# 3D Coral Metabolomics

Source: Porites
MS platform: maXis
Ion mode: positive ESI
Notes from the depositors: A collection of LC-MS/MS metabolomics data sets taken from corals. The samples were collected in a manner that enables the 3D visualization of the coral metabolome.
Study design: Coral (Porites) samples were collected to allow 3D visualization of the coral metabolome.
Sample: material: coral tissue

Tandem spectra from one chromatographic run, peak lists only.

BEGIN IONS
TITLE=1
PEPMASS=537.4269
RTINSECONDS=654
537.4271 100
517.4422 10
515.0492 10
365.1394 10
331.1895 15
315.8805 11
299.2941 11
299.1158 10
293.2115 44
282.2735 18
275.2015 12
261.1821 15
253.1367 11
237.1541 20
225.1599 11
195.9667 11
162.1542 10
149.1374 14
139.1114 12
134.0887 11
101.0637 12
91.0532 11
END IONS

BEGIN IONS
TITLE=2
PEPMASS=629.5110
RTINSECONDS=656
629.5054 100
627.4924 14
599.8557 10
573.4614 11
573.4423 16
561.4222 10
559.4711 32
539.3790 12
374.1546 10
371.2163 12
339.1480 11
319.1602 10
311.2586 9
288.2493 10
279.1428 12
268.8510 9
241.0420 11
239.1601 11
217.1168 14
157.1262 9
132.9861 12
108.0465 10
END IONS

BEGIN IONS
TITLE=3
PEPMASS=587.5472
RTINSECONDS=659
587.5526 100
585.4954 30
561.4333 14
476.3812 14
459.3185 14
403.2496 14
398.1802 13
397.2843 14
337.1100 14
335.1088 13
305.9205 14
285.1369 14
275.9546 15
259.0636 17
255.1242 14
241.2125 12
231.1443 12
203.1074 12
196.8707 12
167.1050 17
101.0579 15
87.9804 14
END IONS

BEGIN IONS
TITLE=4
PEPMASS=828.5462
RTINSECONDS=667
546.8068 4
372.8652 4
272.2032 4
204.1202 4
175.1369 4
170.1188 4
168.1178 4
168.0856 5
167.1259 5
167.1014 14
166.1378 7
166.0995 100
165.1155 22
164.1172 11
163.1249 8
163.0987 5
162.1092 7
151.0838 4
149.0918 7
148.0862 4
137.9771 5
124.0865 6
END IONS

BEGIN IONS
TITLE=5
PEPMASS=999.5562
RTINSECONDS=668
717.5703 4
686.4383 12
685.4304 12
674.5092 5
566.8254 4
447.1341 4
429.2508 4
386.7645 5
378.1230 5
344.1425 4
342.1909 4
338.1086 15
337.1812 9
337.1059 100
337.0630 5
301.2417 4
296.7630 5
277.2672 4
272.1770 4
218.9168 4
117.0934 5
89.0033 4
END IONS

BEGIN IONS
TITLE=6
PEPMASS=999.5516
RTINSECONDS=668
939.4469 7
686.4420 11
685.4473 8
676.9279 6
573.6231 6
542.6873 7
497.4125 7
436.7668 7
390.1929 6
338.1582 6
338.1117 26
337.9937 7
337.1057 100
336.1398 7
285.1004 6
274.8103 7
266.1116 7
226.9563 9
216.9180 6
113.1411 7
89.0165 7
61.9315 8
END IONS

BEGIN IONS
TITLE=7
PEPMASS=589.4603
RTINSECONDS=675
589.4622 63
587.5473 100
586.5152 13
460.3445 14
386.9834 13
304.9514 15
296.8965 14
281.1434 15
274.1185 16
255.0481 16
251.1441 18
249.1588 15
239.0841 14
226.9568 18
147.0165 15
126.0244 15
124.0838 15
117.0283 13
114.0964 13
101.0680 16
90.9871 15
87.0896 13
END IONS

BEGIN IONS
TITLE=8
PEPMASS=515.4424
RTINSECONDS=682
515.4427 100
427.2625 12
331.0773 9
312.0343 10
286.1608 9
277.0049 11
275.1553 10
243.9798 9
235.2080 10
219.1776 23
217.1433 12
213.0734 14
197.0757 14
176.0872 9
135.1161 9
122.0700 11
111.1136 10
109.1050 10
100.9438 9
95.0858 9
91.0551 9
82.9456 10
END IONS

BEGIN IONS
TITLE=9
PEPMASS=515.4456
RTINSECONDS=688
515.4467 100
503.6794 5
493.3429 4
471.2853 5
331.1225 4
309.1668 6
298.9729 5
264.8553 5
255.1217 5
231.0784 5
219.0938 5
217.1972 5
195.9955 5
184.8950 6
174.0263 4
161.1300 5
145.0639 4
135.0071 6
132.9868 5
123.0455 7
121.1065 5
109.0973 5
END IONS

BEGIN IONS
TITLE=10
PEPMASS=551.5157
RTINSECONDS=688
549.4233 79
298.3622 62
289.1730 63
281.1373 78
259.0547 64
237.1093 62
233.0279 100
228.9591 70
223.0631 76
218.9232 74
212.9440 67
190.0306 62
184.8950 75
179.0639 61
171.1147 61
165.9281 72
125.0269 64
113.1391 62
105.0719 71
89.0654 79
87.9900 62
83.0529 71
END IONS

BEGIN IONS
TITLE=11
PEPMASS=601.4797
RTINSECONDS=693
601.4802 100
599.3471 7
473.3205 15
425.0031 9
379.0630 8
337.1500 9
315.3096 9
309.9462 8
269.2565 8
223.8918 8
198.0824 7
196.1344 10
189.0205 8
165.1120 7
161.0177 7
147.0142 9
139.0744 9
125.1023 9
123.0431 8
96.1124 9
90.9796 8
89.0634 9
END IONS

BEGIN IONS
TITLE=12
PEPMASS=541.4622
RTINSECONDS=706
541.4611 100
469.2420 2
382.1777 2
371.1637 2
315.1512 2
313.0023 2
256.8231 2
255.1312 2
253.1949 2
235.1879 2
235.1361 2
233.0315 2
206.8961 2
205.2012 2
177.1105 2
176.0618 2
175.0163 2
147.0144 2
137.0589 2
135.1189 2
101.0642 2
79.0587 2
END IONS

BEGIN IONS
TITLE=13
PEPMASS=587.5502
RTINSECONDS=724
587.5486 100
585.4839 9
533.3156 9
460.3180 11
404.2659 10
383.2400 11
383.1583 9
330.0027 8
305.2140 12
295.1541 12
283.1177 10
271.2605 10
255.1284 9
233.9128 8
216.9486 9
211.1006 11
208.8970 9
206.8907 11
189.0238 10
156.9853 13
147.0557 10
80.9524 12
END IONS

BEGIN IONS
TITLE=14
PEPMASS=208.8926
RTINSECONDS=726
207.1246 9
185.1246 14
175.9667 9
169.0774 8
165.1149 17
165.0942 10
163.8883 12
151.0742 14
150.0991 9
150.0663 100
149.1089 8
149.0807 12
148.0875 16
136.1086 9
135.0993 14
125.1090 12
125.0667 10
124.0891 9
108.0804 10
98.0789 8
91.0592 10
83.0636 9
END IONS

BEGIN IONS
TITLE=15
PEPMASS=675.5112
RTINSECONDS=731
675.5127 100
559.5320 13
524.4705 16
397.2959 18
365.1321 14
354.1647 14
342.8579 13
294.3210 16
282.2739 14
270.2534 14
222.8681 14
221.0781 13
218.9212 13
216.9257 24
190.0152 13
172.1235 16
153.0529 14
143.0798 14
142.0948 13
138.1166 16
135.0105 13
95.0874 14
END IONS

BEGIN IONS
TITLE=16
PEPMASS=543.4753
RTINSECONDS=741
543.4742 100
319.2345 13
295.2001 11
251.2371 12
237.1027 12
231.0387 12
226.9478 11
224.1446 11
216.9220 14
185.1163 12
184.1494 12
179.0784 11
177.9232 11
170.9713 10
138.9079 10
135.0068 23
132.9896 11
107.9787 11
107.0862 10
105.0065 10
104.0115 13
101.0596 11
END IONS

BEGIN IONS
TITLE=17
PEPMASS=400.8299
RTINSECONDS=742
399.3079 100
399.2745 26
399.2108 62
362.1574 15
357.2188 16
343.2199 15
342.1982 15
331.1146 19
312.1582 16
291.1566 15
283.2605 23
281.1234 16
259.1085 15
258.9550 15
243.0686 16
237.1486 16
216.9273 16
209.0794 18
181.0871 22
167.0126 15
162.9987 20
90.9738 16
END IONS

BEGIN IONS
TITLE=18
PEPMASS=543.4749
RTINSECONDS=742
543.4741 100
540.2944 10
367.2281 7
322.9254 8
311.8977 7
283.2580 7
278.9606 7
256.9463 7
238.1410 6
233.0356 6
213.0157 12
203.0646 7
202.0038 6
200.9514 11
198.8632 6
196.8695 7
190.9269 7
185.0132 6
176.0664 7
167.1433 6
144.0046 9
140.9014 8
END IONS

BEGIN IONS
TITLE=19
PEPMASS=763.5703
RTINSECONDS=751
763.5714 100
683.5175 12
649.3593 13
424.9543 13
413.7764 12
405.8411 11
321.2284 12
314.2880 12
313.3257 12
313.2793 16
291.8765 21
254.0462 11
243.0751 12
213.0741 29
192.0966 15
173.1147 12
163.0335 12
135.0024 12
124.0906 12
109.1013 13
104.0108 11
80.9468 12
END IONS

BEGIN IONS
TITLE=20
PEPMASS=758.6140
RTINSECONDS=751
758.6241 15
755.5836 22
552.5070 75
551.5055 100
497.0138 15
483.3622 16
435.4013 14
435.3162 32
405.9412 16
380.7681 15
337.1028 14
321.3531 15
317.9626 14
288.1090 14
247.1300 16
221.1373 16
216.9217 20
211.2070 16
210.0818 14
169.0717 19
168.0420 14
150.9838 15
END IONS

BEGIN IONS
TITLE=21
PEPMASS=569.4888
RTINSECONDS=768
569.4886 100
347.2605 13
342.1932 14
327.3406 12
316.0711 12
310.3124 12
309.2768 16
283.2814 14
249.9366 15
239.1262 15
226.9538 30
216.9147 13
214.0028 13
211.0932 14
187.0082 13
181.1586 11
168.0411 14
163.0793 12
133.0823 15
104.0073 12
96.9224 11
82.9473 12
END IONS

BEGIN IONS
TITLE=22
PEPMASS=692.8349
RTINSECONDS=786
541.0079 12
530.7603 12
480.8482 15
452.1590 14
422.0172 13
421.8988 15
420.8803 30
363.9493 13
362.9238 32
352.9011 19
301.2191 14
286.9731 12
284.9115 20
257.1607 12
235.0018 13
226.9534 100
218.9449 16
216.9245 77
158.9912 15
158.9670 43
90.9762 42
82.9586 14
END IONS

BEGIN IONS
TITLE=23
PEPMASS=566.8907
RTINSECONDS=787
510.2627 18
502.1989 9
458.2023 12
387.9543 10
375.1953 10
371.1667 27
362.9337 10
327.3531 10
310.3142 13
300.3250 11
294.9408 9
283.2809 9
229.8048 9
227.9570 11
226.9521 100
224.9432 9
218.9207 9
189.1163 10
161.0153 9
158.9663 45
125.1024 10
116.8780 12
END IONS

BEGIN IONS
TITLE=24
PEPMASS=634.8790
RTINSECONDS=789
633.1955 12
560.8970 17
509.2523 12
502.8802 23
483.2525 15
431.9186 13
430.9106 21
420.9027 12
381.9517 12
376.8756 13
372.1632 12
364.8293 15
362.9260 48
346.3068 12
340.0761 12
316.8644 12
280.9002 13
232.8946 12
228.9616 14
226.9534 100
129.0482 17
82.9513 15
END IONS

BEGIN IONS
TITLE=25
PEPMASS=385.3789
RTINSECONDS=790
383.3238 10
327.1438 7
325.3578 7
325.3264 22
324.3264 100
324.1486 6
313.0823 6
299.1577 6
283.1498 8
281.1331 7
267.1921 7
233.1340 6
213.1182 9
210.1188 7
192.1293 7
190.0629 8
183.1283 7
142.0720 8
137.0934 7
132.0688 9
123.1170 7
81.0826 9
END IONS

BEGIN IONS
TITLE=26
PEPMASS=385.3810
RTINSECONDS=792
383.2805 8
368.1544 7
327.9601 6
326.7049 5
325.3290 27
324.3254 100
322.3006 7
278.1445 11
269.1135 6
256.1217 8
247.1136 8
223.1008 7
216.1049 8
206.0212 8
199.0818 5
183.0393 11
173.0985 10
125.0575 5
107.0613 6
97.0420 4
END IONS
